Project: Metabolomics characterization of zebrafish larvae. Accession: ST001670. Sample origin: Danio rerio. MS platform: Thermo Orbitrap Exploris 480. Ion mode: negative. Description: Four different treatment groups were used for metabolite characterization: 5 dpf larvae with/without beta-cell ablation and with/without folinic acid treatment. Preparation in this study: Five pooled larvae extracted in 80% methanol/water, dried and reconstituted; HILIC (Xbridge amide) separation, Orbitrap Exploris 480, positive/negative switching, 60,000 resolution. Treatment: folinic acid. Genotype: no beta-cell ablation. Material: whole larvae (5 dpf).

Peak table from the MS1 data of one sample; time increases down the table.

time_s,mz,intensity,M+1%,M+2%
413,266.946,1.8e5,15,-
413,424.122,1.5e5,-,-
413,521.747,1.2e5,-,-
413,381.124,1.1e5,-,-
413,334.042,1.1e5,-,-
413,119.026,8.1e4,-,-
413,235.009,6.3e4,-,-
413,194.997,5.8e4,-,-
414,184.010,1.9e5,-,-
414,295.049,1.3e5,-,-
414,359.048,1.2e5,-,-
414,179.030,1.0e5,-,-
414,286.097,8.5e4,-,-
414,313.060,8.4e4,-,-
414,450.113,7.1e4,-,-
414,455.130,5.5e4,-,-
415,289.061,1.4e5,-,-
415,311.043,1.1e5,-,-
415,283.130,6.5e4,-,-
415,373.672,5.7e4,-,-
415,369.069,1.8e5,-,-
416,117.019,5.8e5,11,27
416,103.022,1.5e5,-,-
416,123.037,1.2e5,-,-
416,220.958,1.0e5,-,-
416,130.081,6.2e4,-,-
417,76.040,5.2e5,-,-
417,333.117,3.4e5,-,-
417,210.088,2.5e5,-,-
417,187.109,1.7e5,-,-
417,179.038,1.6e5,-,-
417,473.262,1.2e5,-,-
417,175.063,1.0e5,-,-
417,222.077,9.3e4,-,-
417,305.045,9.3e4,-,-
417,156.998,8.0e4,-,-
417,522.248,6.9e4,-,-
417,110.072,2.0e5,-,-
417,253.111,9.6e4,-,-
418,429.235,3.7e5,21,-
418,420.102,1.4e5,-,-
418,496.228,1.2e5,-,-
418,572.272,9.4e4,-,-
418,166.995,7.7e4,-,-
418,398.084,7.0e4,-,-
418,375.118,6.8e4,-,-
419,295.998,5.2e5,-,-
419,236.079,5.1e5,-,-
419,415.135,4.9e5,18,-
419,449.154,4.1e5,-,-
419,242.078,3.6e5,-,-
419,108.029,2.4e5,-,-
419,332.110,2.4e5,-,-
419,162.042,2.4e5,-,-
419,278.076,2.0e5,-,-
419,386.083,1.9e5,-,-
419,145.051,1.4e5,-,-
419,318.113,1.3e5,-,-
419,376.122,1.3e5,-,-
419,501.177,9.7e4,-,-
419,358.199,8.4e4,-,-
419,372.214,7.4e4,-,-
419,388.100,7.3e4,-,-
419,471.136,7.1e4,-,-
419,112.015,6.8e4,-,-
419,112.999,6.6e4,-,-
419,294.050,6.4e4,-,-
419,244.032,6.3e4,-,-
419,176.058,2.0e5,-,-
419,264.060,1.7e5,-,-
419,208.077,1.4e5,-,-
419,290.020,1.1e5,-,-
419,166.074,1.0e5,-,-
419,81.046,6.2e4,-,-
419,376.136,6.2e4,-,-
420,208.048,1.1e5,-,-
420,151.061,8.7e4,-,-
420,171.103,8.2e4,-,-
420,150.067,6.5e4,-,-
420,176.039,6.1e4,-,-
420,195.066,5.7e4,-,-
421,117.046,1.6e5,-,-
421,196.145,1.3e5,-,-
421,213.124,6.7e4,-,-
421,117.056,5.5e4,-,-
422,149.047,4.4e5,-,-
422,150.039,3.3e5,-,-
422,154.058,2.6e5,-,-
422,201.125,2.4e5,-,-
422,206.032,2.2e5,-,-
422,251.063,1.4e5,-,-
422,182.085,9.4e4,-,-
422,180.059,8.7e4,-,-
422,367.106,7.1e4,-,-
422,344.040,6.4e4,-,-
422,485.069,5.8e4,-,-
422,100.004,5.5e4,-,-
422,141.017,3.3e5,-,-
422,265.123,2.4e5,-,-
422,119.017,1.6e5,-,-
